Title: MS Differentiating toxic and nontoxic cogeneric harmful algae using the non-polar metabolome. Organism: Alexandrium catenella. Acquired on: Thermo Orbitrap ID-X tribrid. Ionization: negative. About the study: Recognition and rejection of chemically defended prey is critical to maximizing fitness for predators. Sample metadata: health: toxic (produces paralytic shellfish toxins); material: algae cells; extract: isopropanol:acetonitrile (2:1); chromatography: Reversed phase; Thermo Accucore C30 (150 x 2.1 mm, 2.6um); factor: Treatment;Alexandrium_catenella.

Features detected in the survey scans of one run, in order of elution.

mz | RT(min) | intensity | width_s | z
562.323 | 2.20 | 1.9e5 | 4 | -
877.462 | 2.20 | 1.6e5 | 7 | -
367.264 | 2.20 | 1.5e5 | 3 | -
405.017 | 2.20 | 1.4e5 | 20 | -
628.368 | 2.20 | 1.4e5 | 3 | -
413.339 | 2.20 | 1.3e5 | 4 | -
226.995 | 2.20 | 1.2e5 | 16 | -
1275.361 | 2.20 | 1.1e5 | 3 | -
241.011 | 2.20 | 1.1e5 | 41 | -
1039.092 | 2.20 | 1.0e5 | 3 | -
755.423 | 2.20 | 9.3e4 | 4 | -
441.301 | 2.21 | 3.9e5 | 4 | 1
369.207 | 2.21 | 3.8e5 | 4 | 1
961.517 | 2.21 | 2.4e5 | 5 | 1
459.312 | 2.21 | 1.9e5 | 4 | -
483.300 | 2.21 | 1.5e5 | 3 | -
500.360 | 2.21 | 1.4e5 | 3 | -
433.012 | 2.21 | 8.9e4 | 20 | -
783.454 | 2.21 | 8.5e4 | 3 | 1
489.278 | 2.22 | 3.8e5 | 3 | 1
301.217 | 2.22 | 1.9e5 | 4 | -
754.415 | 2.22 | 1.1e5 | 3 | -
903.475 | 2.22 | 1.1e5 | 18 | -
875.483 | 2.22 | 9.7e4 | 6 | -
315.007 | 2.22 | 9.0e4 | 12 | -
803.426 | 2.23 | 5.4e5 | 3 | 1
689.412 | 2.23 | 2.0e5 | 3 | -
719.140 | 2.23 | 1.9e5 | 3 | -
365.236 | 2.23 | 1.8e5 | 4 | -
748.431 | 2.23 | 1.4e5 | 5 | -
818.948 | 2.23 | 1.4e5 | 3 | -
497.328 | 2.23 | 1.3e5 | 2 | -
631.331 | 2.23 | 1.0e5 | 3 | -
888.483 | 2.23 | 9.9e4 | 15 | -
842.528 | 2.23 | 9.5e4 | 4 | -
677.321 | 2.23 | 9.3e4 | 3 | -
893.494 | 2.23 | 8.8e4 | 7 | -
908.944 | 2.23 | 8.6e4 | 4 | -
401.005 | 2.23 | 8.4e4 | 10 | -
818.543 | 2.24 | 5.4e5 | 3 | 1
747.289 | 2.24 | 4.0e5 | 3 | 1
493.358 | 2.24 | 3.7e5 | 3 | 1
383.259 | 2.24 | 3.6e5 | 3 | 1
339.233 | 2.24 | 3.0e5 | 3 | -
404.302 | 2.24 | 2.5e5 | 3 | -
429.265 | 2.24 | 2.0e5 | 3 | -
467.375 | 2.24 | 1.8e5 | 4 | -
899.462 | 2.24 | 1.6e5 | 8 | -
1465.970 | 2.24 | 1.6e5 | 18 | -
518.280 | 2.24 | 1.1e5 | 3 | -
1265.982 | 2.24 | 1.0e5 | 27 | -
727.226 | 2.24 | 4.1e5 | 3 | 1
833.425 | 2.24 | 2.8e5 | 6 | 1
911.442 | 2.24 | 2.4e5 | 4 | -
1379.811 | 2.24 | 2.2e5 | 4 | 1
1053.108 | 2.24 | 1.2e5 | 3 | -
520.387 | 2.24 | 1.2e5 | 3 | -
1015.528 | 2.24 | 1.0e5 | 6 | -
425.364 | 2.24 | 8.4e4 | 6 | -
451.002 | 2.24 | 8.3e4 | 21 | -
737.415 | 2.25 | 3.4e5 | 5 | 1
957.432 | 2.25 | 3.1e5 | 4 | 1
659.401 | 2.25 | 2.1e5 | 4 | 1
239.060 | 2.25 | 2.0e5 | 3 | -
724.464 | 2.25 | 1.9e5 | 3 | 1
670.417 | 2.25 | 1.6e5 | 3 | -
939.421 | 2.25 | 1.3e5 | 4 | 1
212.911 | 2.25 | 9.6e4 | 5 | -
906.559 | 2.25 | 9.4e4 | 11 | -
156.066 | 2.25 | 9.4e4 | 40 | -
377.142 | 2.25 | 9.1e4 | 2 | -
715.427 | 2.25 | 8.5e4 | 6 | -
782.470 | 2.26 | 3.1e5 | 3 | 1
941.437 | 2.26 | 2.2e5 | 4 | 1
581.140 | 2.26 | 1.9e5 | 3 | 1
797.449 | 2.26 | 1.8e5 | 4 | 1
707.140 | 2.26 | 1.4e5 | 3 | -
893.431 | 2.26 | 9.8e4 | 3 | -
710.449 | 2.26 | 8.3e4 | 4 | -
299.099 | 2.27 | 3.2e5 | 22 | -
817.431 | 2.27 | 2.3e5 | 6 | 1
478.391 | 2.27 | 2.1e5 | 3 | -
895.447 | 2.27 | 2.1e5 | 4 | -
345.104 | 2.27 | 1.5e5 | 22 | -
901.478 | 2.27 | 1.5e5 | 4 | -
800.532 | 2.27 | 1.3e5 | 3 | 1
685.417 | 2.27 | 1.2e5 | 4 | -
579.026 | 2.27 | 8.3e4 | 13 | -
271.228 | 2.28 | 4.1e5 | 4 | 1
1033.539 | 2.28 | 3.0e5 | 7 | 1
439.380 | 2.28 | 2.6e5 | 3 | 1
622.417 | 2.28 | 1.2e5 | 3 | -
977.600 | 2.28 | 1.1e5 | 5 | 1
381.019 | 2.28 | 9.0e4 | 9 | -
769.915 | 2.28 | 8.9e4 | 3 | -
665.412 | 2.29 | 3.2e5 | 3 | 1
737.932 | 2.29 | 1.8e5 | 3 | -
285.244 | 2.29 | 1.7e5 | 5 | -
409.263 | 2.29 | 1.5e5 | 4 | -
693.435 | 2.29 | 8.5e4 | 2 | -
736.432 | 2.30 | 4.2e5 | 3 | 2
816.527 | 2.30 | 2.8e5 | 4 | 1
989.549 | 2.30 | 2.3e5 | 6 | 1
729.491 | 2.30 | 1.9e5 | 4 | -
471.333 | 2.30 | 1.2e5 | 6 | -
803.472 | 2.30 | 1.2e5 | 4 | -
1025.525 | 2.30 | 1.1e5 | 6 | -
351.008 | 2.30 | 1.0e5 | 14 | -
944.552 | 2.30 | 9.7e4 | 3 | -
326.270 | 2.30 | 9.7e4 | 3 | -
912.487 | 2.30 | 9.0e4 | 7 | -
741.354 | 2.31 | 4.3e5 | 3 | 1
1213.722 | 2.31 | 3.5e5 | 4 | 2
789.456 | 2.31 | 2.4e5 | 4 | -
379.234 | 2.31 | 2.4e5 | 4 | -
771.454 | 2.31 | 1.3e5 | 4 | -
953.146 | 2.31 | 1.2e5 | 3 | -
1088.957 | 2.31 | 1.2e5 | 4 | -
864.548 | 2.31 | 1.2e5 | 11 | -
333.229 | 2.31 | 1.1e5 | 3 | -
367.003 | 2.31 | 8.9e4 | 20 | -
720.445 | 2.32 | 4.7e5 | 3 | -
490.072 | 2.32 | 4.1e5 | 3 | -
977.143 | 2.32 | 4.0e5 | 3 | 2
327.127 | 2.32 | 3.9e5 | 3 | -
1455.424 | 2.32 | 3.4e5 | 2 | 1
884.530 | 2.32 | 2.8e5 | 4 | 1
449.312 | 2.32 | 2.5e5 | 4 | -
1205.219 | 2.32 | 1.7e5 | 3 | 2
717.435 | 2.32 | 1.5e5 | 3 | -
884.003 | 2.32 | 1.5e5 | 3 | -
835.488 | 2.32 | 1.4e5 | 4 | -
1109.675 | 2.32 | 1.4e5 | 2 | 2
655.338 | 2.32 | 1.2e5 | 3 | -
902.482 | 2.32 | 1.2e5 | 5 | -
437.258 | 2.32 | 1.1e5 | 3 | -
453.290 | 2.32 | 1.1e5 | 3 | -
630.383 | 2.32 | 1.1e5 | 3 | -
1025.489 | 2.32 | 1.1e5 | 8 | -
875.520 | 2.33 | 4.1e5 | 4 | 1
488.075 | 2.33 | 3.9e5 | 3 | -
381.337 | 2.33 | 2.6e5 | 3 | -
231.932 | 2.33 | 2.6e5 | 5 | -
978.662 | 2.33 | 2.2e5 | 3 | -
591.357 | 2.33 | 2.2e5 | 5 | 1
977.658 | 2.33 | 2.0e5 | 3 | -
446.133 | 2.33 | 1.8e5 | 3 | -
1117.673 | 2.33 | 1.5e5 | 3 | 2
512.360 | 2.33 | 1.4e5 | 4 | -
492.069 | 2.33 | 1.3e5 | 3 | -
907.510 | 2.33 | 1.2e5 | 14 | 1
529.031 | 2.33 | 1.1e5 | 6 | -
1357.926 | 2.33 | 1.1e5 | 3 | -
194.989 | 2.33 | 9.3e4 | 17 | -
797.470 | 2.33 | 9.1e4 | 3 | -
463.023 | 2.33 | 8.9e4 | 21 | -
273.017 | 2.33 | 8.8e4 | 47 | -
431.016 | 2.33 | 8.7e4 | 8 | -
352.285 | 2.34 | 5.4e5 | 5 | 1
199.805 | 2.34 | 4.5e5 | 3 | -
787.573 | 2.34 | 3.7e5 | 4 | 1
174.829 | 2.34 | 3.5e5 | 4 | -
992.531 | 2.34 | 1.9e5 | 5 | -
174.827 | 2.34 | 1.8e5 | 4 | -
747.289 | 2.34 | 1.6e5 | 2 | 1
1111.181 | 2.34 | 1.5e5 | 3 | -
787.477 | 2.34 | 1.3e5 | 7 | -
880.543 | 2.34 | 1.3e5 | 5 | -
987.497 | 2.34 | 1.2e5 | 3 | -
176.826 | 2.34 | 1.1e5 | 3 | -
846.537 | 2.34 | 1.1e5 | 9 | -
295.228 | 2.34 | 1.0e5 | 11 | -
419.302 | 2.34 | 9.7e4 | 4 | -
483.316 | 2.34 | 8.4e4 | 2 | -
411.359 | 2.35 | 3.2e5 | 3 | 1
891.568 | 2.35 | 1.8e5 | 6 | -
317.006 | 2.35 | 1.1e5 | 7 | -
201.802 | 2.35 | 9.6e4 | 3 | -
941.600 | 2.35 | 8.4e4 | 3 | -
1157.740 | 2.35 | 4.6e5 | 3 | 2
847.544 | 2.35 | 2.2e5 | 6 | -
954.632 | 2.35 | 2.1e5 | 3 | -
995.520 | 2.36 | 1.7e5 | 3 | -
691.409 | 2.36 | 1.3e5 | 8 | -
909.578 | 2.36 | 9.4e4 | 15 | -
429.267 | 2.37 | 4.7e5 | 9 | 1
991.577 | 2.37 | 4.2e5 | 4 | 1
916.510 | 2.37 | 3.0e5 | 4 | 1
839.564 | 2.37 | 2.4e5 | 5 | 1
1007.523 | 2.37 | 2.0e5 | 4 | -
967.162 | 2.37 | 1.6e5 | 3 | -
905.531 | 2.37 | 1.5e5 | 4 | -
968.611 | 2.37 | 1.5e5 | 4 | -
1002.617 | 2.37 | 1.4e5 | 2 | 1
859.561 | 2.37 | 1.3e5 | 6 | -
861.456 | 2.37 | 9.5e4 | 4 | -
502.331 | 2.37 | 9.3e4 | 3 | -
1215.849 | 2.37 | 9.3e4 | 2 | -
421.275 | 2.38 | 4.4e5 | 4 | 1
1546.126 | 2.38 | 3.0e5 | 3 | -
